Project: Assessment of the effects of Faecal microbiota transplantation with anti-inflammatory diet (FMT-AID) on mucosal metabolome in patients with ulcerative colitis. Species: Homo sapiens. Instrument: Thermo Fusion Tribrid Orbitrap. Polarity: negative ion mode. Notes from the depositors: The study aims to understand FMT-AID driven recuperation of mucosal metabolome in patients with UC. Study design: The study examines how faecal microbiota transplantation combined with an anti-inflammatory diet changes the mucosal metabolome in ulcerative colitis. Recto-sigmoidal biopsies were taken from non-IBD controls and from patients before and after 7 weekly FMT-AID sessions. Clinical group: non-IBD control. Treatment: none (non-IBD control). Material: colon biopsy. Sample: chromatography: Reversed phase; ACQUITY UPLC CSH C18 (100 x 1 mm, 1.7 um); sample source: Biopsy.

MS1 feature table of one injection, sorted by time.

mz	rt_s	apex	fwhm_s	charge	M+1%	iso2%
91.0056	187	3.7e4	9	-	-	-
90.9940	187	3.6e4	23	-	-	-
361.0907	189	4.6e4	20	1	15	-
378.0809	189	1.6e4	14	-	-	-
732.0442	189	1.3e4	16	1	45	-
351.0620	189	1.3e4	18	-	-	-
116.9306	189	1.2e4	73	-	-	-
169.0869	189	9.0e3	78	-	-	-
237.9166	189	8.4e3	46	-	-	-
422.9414	189	8.1e3	110	-	-	-
374.0682	189	6.3e3	9	-	-	-
655.1092	191	6.0e4	20	1	24	-
368.9995	191	5.9e4	199	1	11	-
664.0566	191	5.4e4	18	1	31	-
709.1117	191	3.7e4	16	1	32	-
306.0767	191	3.3e4	16	-	-	-
194.9058	191	2.6e4	37	-	-	-
671.0738	191	2.1e4	18	-	-	-
677.0910	191	1.4e4	18	-	-	-
711.0706	191	1.2e4	16	-	-	-
68.0164	191	1.1e4	14	-	-	-
731.0939	191	8.8e3	14	-	-	-
254.9818	191	8.4e3	23	-	-	-
100.0038	191	8.3e3	106	-	-	-
611.1703	191	8.2e3	11	-	-	-
70.3474	191	6.7e3	11	-	-	-
67.9049	193	5.4e4	16	-	-	-
649.0919	193	5.1e4	16	1	25	-
238.9129	193	3.2e4	23	-	-	-
67.9055	193	1.7e4	16	-	-	-
338.0666	193	1.1e4	14	-	-	-
133.0505	193	1.0e4	472	-	-	-
160.0695	193	8.5e3	32	-	-	-
637.6015	193	8.3e3	7	-	-	-
172.0614	193	7.7e3	41	-	-	-
599.0976	193	5.9e3	23	-	-	-
91.0049	194	4.2e4	21	-	-	-
667.0649	194	1.0e4	12	-	-	-
419.9880	194	9.9e3	60	-	-	-
239.9128	194	8.3e3	51	-	-	-
218.0671	196	1.3e4	16	-	-	-
231.0987	196	7.5e3	11	-	-	-
166.9750	198	4.5e4	256	-	-	-
91.0058	198	3.0e4	12	-	-	-
125.0355	198	7.1e3	78	-	-	-
404.1790	200	2.2e4	20	-	-	-
313.0792	200	2.0e4	14	-	-	-
318.0613	200	1.1e4	20	-	-	-
418.0595	200	6.8e3	9	-	-	-
148.9389	200	5.8e3	11	-	-	-
535.1546	201	9.7e4	11	1	18	-
328.0901	201	2.9e4	20	-	-	-
267.0822	201	2.5e4	18	-	-	-
146.9232	201	2.5e4	94	-	-	-
267.0669	201	2.2e4	14	-	-	-
264.1372	201	2.2e4	16	-	-	-
380.0519	201	1.9e4	20	-	-	-
357.1054	201	1.6e4	14	-	-	-
98.0246	201	1.4e4	396	-	-	-
412.0425	201	1.1e4	11	-	-	-
101.0050	201	7.2e3	34	-	-	-
352.0512	201	6.8e3	11	-	-	-
427.0072	201	6.6e3	7	-	-	-
90.9082	201	5.3e3	28	-	-	-
403.0486	203	6.8e4	14	1	11	-
411.9961	203	6.7e4	14	1	11	-
397.0316	203	6.4e4	18	1	15	-
268.0711	203	6.2e4	16	-	-	-
387.0231	203	4.4e4	14	-	-	-
350.0720	203	3.9e4	16	-	-	-
365.0506	203	3.2e4	16	-	-	-
465.0190	203	2.5e4	14	-	-	-
385.0095	203	2.4e4	18	-	-	-
326.0567	203	2.4e4	16	-	-	-
557.1365	203	2.4e4	11	-	-	-
461.9787	203	1.8e4	12	-	-	-
366.9989	203	1.6e4	18	-	-	-
550.1657	203	1.5e4	11	-	-	-
471.0361	203	1.4e4	20	-	-	-
343.0897	203	1.3e4	14	-	-	-
415.0042	203	1.2e4	14	-	-	-
417.9527	203	1.1e4	11	-	-	-
345.0802	203	1.0e4	18	-	-	-
455.0105	203	9.6e3	11	-	-	-
387.0324	203	8.5e3	9	-	-	-
221.0820	203	7.7e3	103	-	-	-
66.7682	203	7.2e3	12	-	-	-
221.0304	203	7.2e3	20	-	-	-
112.9877	203	6.3e3	14	-	-	-
219.0776	203	5.9e3	12	-	-	-
91.0015	205	3.6e4	11	-	-	-
418.0300	205	3.1e4	51	-	-	-
325.0323	205	2.3e4	18	-	-	-
479.9836	205	1.8e4	16	-	-	-
267.0806	205	1.2e4	20	-	-	-
267.0846	205	1.1e4	12	-	-	-
406.9914	205	7.7e3	14	-	-	-
418.9796	207	1.3e4	59	-	-	-
383.1145	209	3.1e4	11	-	-	-
404.0150	209	2.1e4	50	-	-	-
228.9967	209	9.4e3	160	-	-	-
90.9976	209	7.1e3	12	-	-	-
311.8336	209	6.5e3	14	-	-	-
265.8510	209	6.3e3	27	-	-	-
103.9200	209	5.4e3	14	-	-	-
142.9137	209	5.2e3	14	-	-	-
91.0990	209	5.1e3	14	-	-	-
303.9137	210	4.1e4	78	-	-	-
91.0130	210	3.9e4	23	-	-	-
304.0342	210	2.4e4	20	-	-	-
410.0319	210	1.5e4	43	-	-	-
440.0120	210	1.4e4	34	-	-	-
425.9970	210	1.0e4	50	-	-	-
372.9740	210	9.9e3	37	-	-	-
369.8611	210	8.2e3	27	-	-	-
201.0881	210	7.9e3	11	-	-	-
159.1026	210	7.3e3	80	-	-	-
158.8930	210	7.2e3	99	-	-	-
215.0520	210	7.0e3	37	-	-	-
207.0682	210	6.8e3	32	-	-	-
113.0606	210	6.7e3	39	-	-	-
240.9030	210	6.4e3	30	-	-	-
440.9614	210	6.3e3	35	-	-	-
181.0366	210	6.1e3	7	-	-	-
286.9085	210	6.0e3	34	-	-	-
303.0554	212	2.5e4	50	-	-	-
365.8838	212	2.3e4	37	-	-	-
352.8538	212	1.5e4	80	-	-	-
609.0758	212	1.4e4	28	-	-	-
240.0515	212	1.3e4	46	-	-	-
163.9413	212	1.2e4	158	-	-	-
555.1077	212	1.1e4	12	-	-	-
375.8781	212	1.1e4	73	-	-	-
184.8897	212	8.1e3	98	-	-	-
328.9039	212	7.9e3	23	-	-	-
177.0211	212	7.1e3	44	-	-	-
155.0713	212	6.5e3	60	-	-	-
152.9957	212	6.1e3	41	-	-	-
377.0410	214	1.5e4	73	-	-	-
292.1404	214	1.3e4	23	-	-	-
263.0442	214	1.1e4	11	-	-	-
162.9338	214	1.0e4	37	-	-	-
671.0741	214	8.4e3	9	-	-	-
251.9383	214	7.9e3	28	-	-	-
262.9119	214	7.4e3	28	-	-	-
154.9961	214	6.7e3	7	-	-	-
384.8750	214	6.4e3	20	-	-	-
112.0232	214	6.3e3	28	-	-	-
135.9019	214	6.3e3	28	-	-	-
273.0730	216	4.5e4	11	-	-	-
141.0192	216	1.3e4	414	-	-	-
290.0632	216	1.2e4	11	-	-	-
238.8915	216	7.6e3	12	-	-	-
359.8712	216	7.6e3	21	-	-	-
154.9186	216	6.5e3	16	-	-	-
309.8565	216	5.9e3	18	-	-	-
114.0559	216	5.3e3	16	-	-	-
196.9410	216	5.2e3	9	-	-	-
227.0674	217	1.5e4	14	-	-	-
132.0123	217	8.4e3	112	-	-	-
237.9078	217	6.9e3	27	-	-	-
322.8869	217	6.6e3	34	-	-	-
174.9515	217	6.4e3	28	-	-	-
310.9312	219	4.8e4	92	-	-	-
388.0653	219	4.6e4	259	-	-	-
207.0147	219	4.1e4	151	-	-	-
305.0182	219	3.2e4	96	-	-	-
353.8961	219	2.4e4	76	-	-	-
316.8874	219	1.2e4	35	-	-	-
119.9468	219	9.6e3	34	-	-	-
173.1183	219	7.8e3	64	-	-	-
143.9344	219	7.8e3	101	-	-	-
243.9471	219	7.2e3	28	-	-	-
286.9699	219	7.2e3	28	-	-	-
180.0666	219	6.9e3	9	-	-	-
277.8769	219	6.6e3	20	-	-	-
437.8485	219	5.8e3	14	-	-	-
326.9036	219	4.8e3	18	-	-	-
371.9012	221	1.9e4	76	-	-	-
237.0882	221	1.6e4	16	-	-	-
376.0864	221	1.2e4	37	-	-	-
440.8892	221	8.8e3	27	-	-	-
172.0615	221	6.8e3	14	-	-	-
201.1245	221	6.7e3	27	-	-	-
99.0086	223	6.0e4	23	-	-	-
259.0437	223	2.7e4	11	-	-	-
372.9015	223	1.4e4	39	-	-	-
446.9060	223	9.7e3	23	-	-	-
208.9323	223	7.4e3	98	-	-	-
356.8308	223	7.3e3	23	-	-	-
176.9520	223	6.5e3	20	-	-	-
177.0214	223	6.0e3	16	-	-	-
134.0471	225	6.7e4	18	-	-	-
260.0237	225	3.3e4	34	-	-	-
378.0979	225	1.9e4	12	-	-	-
411.0123	225	1.7e4	12	-	-	-
313.0924	225	1.6e4	11	-	-	-
347.0400	225	1.4e4	44	-	-	-
391.0163	225	1.3e4	35	-	-	-
364.0569	225	1.3e4	14	-	-	-
342.1058	225	9.1e3	7	-	-	-
112.9877	225	8.3e3	12	-	-	-
201.1133	225	7.8e3	37	-	-	-
96.9707	225	7.1e3	14	-	-	-
174.9605	225	5.8e3	18	-	-	-
451.1208	226	7.1e4	20	-	-	-
266.0897	226	2.9e4	12	-	-	-
356.1214	226	2.2e4	12	-	-	-
527.0940	226	1.6e4	11	-	-	-
325.0726	226	1.5e4	12	-	-	-
160.0614	226	1.2e4	14	-	-	-
168.0302	226	6.7e3	39	-	-	-
607.0783	226	6.7e3	14	-	-	-
587.0302	226	5.6e3	32	-	-	-
492.1223	226	5.2e3	7	-	-	-
127.0148	228	4.0e4	430	-	-	-
91.0132	228	3.5e4	21	-	-	-
497.1141	228	3.4e4	11	-	-	-
317.0992	228	2.1e4	12	-	-	-
379.0567	228	1.6e4	46	-	-	-
465.1033	228	1.2e4	9	-	-	-
187.1088	228	1.1e4	23	-	-	-
384.0329	228	9.9e3	43	-	-	-
102.9334	228	8.9e3	51	-	-	-
475.1321	230	2.8e4	11	-	-	-
192.0336	230	1.3e4	16	-	-	-
534.1705	230	1.0e4	9	-	-	-
453.0758	230	8.7e3	14	-	-	-
274.1409	230	8.1e3	14	-	-	-
490.8176	230	7.5e3	16	-	-	-
211.0612	230	5.8e3	25	-	-	-
91.0990	230	5.6e3	18	-	-	-
652.1718	232	2.3e4	9	-	-	-
237.0916	232	2.0e4	20	-	-	-
90.9965	232	8.1e3	25	-	-	-
393.0198	232	6.6e3	11	-	-	-
182.0458	233	5.1e4	14	-	-	-
90.9936	233	3.8e4	14	-	-	-
326.0566	235	6.9e4	11	-	-	-
387.0230	235	6.9e4	12	-	-	-
366.9988	235	4.0e4	9	-	-	-
325.0323	235	3.8e4	14	-	-	-
625.1242	235	2.9e4	11	-	-	-
633.1214	235	2.9e4	9	-	-	-
619.1072	235	2.3e4	9	-	-	-
571.1312	235	2.0e4	7	-	-	-
66.7682	235	2.0e4	12	-	-	-
343.0896	235	1.9e4	11	-	-	-
468.1108	235	1.9e4	11	-	-	-
415.0043	235	1.9e4	16	-	-	-
336.0583	235	1.3e4	11	-	-	-
452.1244	235	1.2e4	18	-	-	-
614.1373	235	1.2e4	7	-	-	-
441.0920	235	1.2e4	14	-	-	-
66.7688	235	1.0e4	9	-	-	-
417.9523	235	1.0e4	7	-	-	-
387.0324	235	9.7e3	11	-	-	-
379.0872	235	8.1e3	11	-	-	-
351.0349	235	7.8e3	9	-	-	-
416.9997	235	6.9e3	9	-	-	-
365.0505	237	6.0e4	12	-	-	-
385.0095	237	5.8e4	11	-	-	-
548.1039	237	5.4e4	9	-	-	-
267.0670	237	5.2e4	11	-	-	-
135.0311	237	4.9e4	20	-	-	-
313.0792	237	4.5e4	11	-	-	-
267.1217	237	4.3e4	11	-	-	-
380.0519	237	4.1e4	11	1	21	-
627.0864	237	3.6e4	9	-	-	-
357.1053	237	3.6e4	11	-	-	-
596.1711	237	3.5e4	7	-	-	-
572.1475	237	3.3e4	7	-	-	-
318.0612	237	2.8e4	12	-	-	-
196.9855	237	2.7e4	238	-	-	-
479.9835	237	2.4e4	16	-	-	-
345.0803	237	2.4e4	11	-	-	-
406.9913	237	2.0e4	12	-	-	-
412.0426	237	2.0e4	12	-	-	-
313.0396	237	1.9e4	9	-	-	-
283.0819	237	1.9e4	11	-	-	-
352.0513	237	1.8e4	14	-	-	-
154.9749	237	1.4e4	7	-	-	-
427.0070	237	1.4e4	12	-	-	-
327.0293	237	1.3e4	14	-	-	-
293.0703	237	1.1e4	11	-	-	-
400.0202	237	1.0e4	9	-	-	-
482.1296	237	8.3e3	7	-	-	-
401.9671	237	8.2e3	7	-	-	-
357.0434	237	8.0e3	7	-	-	-
302.1357	237	7.9e3	12	-	-	-
91.0131	239	3.5e4	12	-	-	-
91.0058	239	3.4e4	12	-	-	-
465.0191	239	3.4e4	16	-	-	-
461.9787	239	2.9e4	14	-	-	-
471.0360	239	1.7e4	16	-	-	-
418.0596	239	1.5e4	16	-	-	-
533.0064	239	1.3e4	18	-	-	-
448.9938	239	1.1e4	11	-	-	-
455.0103	239	1.1e4	14	-	-	-
402.0340	239	9.5e3	9	-	-	-
380.0608	239	8.6e3	11	-	-	-
160.0073	241	2.4e4	23	-	-	-
444.1374	241	2.2e4	7	-	-	-
490.1430	241	1.6e4	7	-	-	-
414.0435	241	1.5e4	32	-	-	-
212.9975	241	1.4e4	67	-	-	-
173.5393	242	3.4e4	14	-	-	-
163.0611	242	1.2e4	14	-	-	-
237.9304	242	1.0e4	110	-	-	-
215.1402	242	5.9e3	9	-	-	-
146.9232	244	2.2e4	12	-	-	-
222.9848	244	1.6e4	256	-	-	-
190.0509	244	9.8e3	9	-	-	-
497.1140	246	8.0e4	9	-	-	-
123.0086	246	3.9e4	400	-	-	-
527.0939	246	3.2e4	9	-	-	-
565.1016	246	1.8e4	7	-	-	-
102.0195	246	1.6e4	403	-	-	-
207.0776	246	1.3e4	7	-	-	-
380.0156	246	7.3e3	14	-	-	-
202.0721	246	7.0e3	48	-	-	-
475.1320	248	6.4e4	9	-	-	-
465.1032	248	2.9e4	9	-	-	-
251.0787	248	2.8e4	9	-	-	-
229.8743	248	1.4e4	60	-	-	-
208.9336	248	1.0e4	57	-	-	-
266.0896	248	1.0e4	7	-	-	-
137.0355	248	9.1e3	53	-	-	-
85.0293	248	9.1e3	124	-	-	-
243.0624	248	7.9e3	41	-	-	-
359.8713	248	7.6e3	12	-	-	-
143.9329	248	7.6e3	18	-	-	-
189.0405	248	7.1e3	11	-	-	-
139.0148	248	6.6e3	11	-	-	-
187.9418	248	6.4e3	11	-	-	-
225.1133	248	5.5e3	16	-	-	-
231.0446	249	6.7e4	9	-	-	-
173.5382	249	3.6e4	7	-	-	-
315.0836	249	2.9e4	11	-	-	-
303.0836	249	1.5e4	11	-	-	-
257.0781	249	1.4e4	12	-	-	-
185.0568	249	1.3e4	9	-	-	-
325.8623	249	1.2e4	62	-	-	-
289.8855	249	1.2e4	67	-	-	-
332.0738	249	1.1e4	7	-	-	-
88.0120	249	1.0e4	366	-	-	-
320.0735	249	9.4e3	9	-	-	-
159.0298	249	8.8e3	332	-	-	-
385.8738	249	7.7e3	12	-	-	-
591.1797	249	7.1e3	7	-	-	-
268.8685	249	7.0e3	12	-	-	-
139.0399	249	6.6e3	37	-	-	-
263.0093	251	6.9e4	245	-	-	-
255.0447	251	4.3e4	7	-	-	-
91.0132	251	3.7e4	32	-	-	-
162.9335	251	1.1e4	22	-	-	-
291.8838	251	1.0e4	18	-	-	-
240.0515	251	7.6e3	11	-	-	-
237.9078	251	7.6e3	18	-	-	-
322.8870	251	7.5e3	12	-	-	-
91.2350	251	7.3e3	21	-	-	-
226.9661	251	7.2e3	20	-	-	-
336.8907	251	7.0e3	11	-	-	-
236.8780	251	6.8e3	43	-	-	-
90.7728	251	6.2e3	16	-	-	-
177.9570	251	6.2e3	18	-	-	-
331.1625	253	6.6e4	21	1	13	-
311.0986	253	6.0e4	9	-	-	-
181.0367	253	4.6e4	9	-	-	-
378.9186	253	2.8e4	18	-	-	-
616.0916	253	2.2e4	9	-	-	-
307.8907	253	2.2e4	22	-	-	-
372.9015	253	1.8e4	20	-	-	-
440.8889	253	1.2e4	12	-	-	-
174.0019	253	1.2e4	16	-	-	-
359.8526	253	1.2e4	16	-	-	-
446.9061	253	1.0e4	14	-	-	-
375.8780	253	9.3e3	18	-	-	-
262.9119	253	9.0e3	11	-	-	-
328.9039	253	8.5e3	16	-	-	-
384.9356	253	8.4e3	20	-	-	-
387.1888	253	8.0e3	30	-	-	-
194.9898	253	8.0e3	55	-	-	-
204.9567	253	7.9e3	44	-	-	-
132.8677	253	7.2e3	11	-	-	-
146.9232	255	2.6e4	23	-	-	-
344.0403	255	2.3e4	57	-	-	-
147.0662	255	2.0e4	37	-	-	-
433.1231	255	1.9e4	9	-	-	-
154.9749	255	1.9e4	20	-	-	-
251.1138	255	1.5e4	9	-	-	-
328.0454	255	1.5e4	20	-	-	-
420.2506	255	9.9e3	16	-	-	-
96.9492	255	8.7e3	114	-	-	-
199.0013	255	7.9e3	48	-	-	-
399.2000	255	7.9e3	12	-	-	-
286.9699	255	7.8e3	14	-	-	-
112.9721	255	7.5e3	11	-	-	-
299.9194	255	6.8e3	7	-	-	-
286.9084	255	6.7e3	16	-	-	-
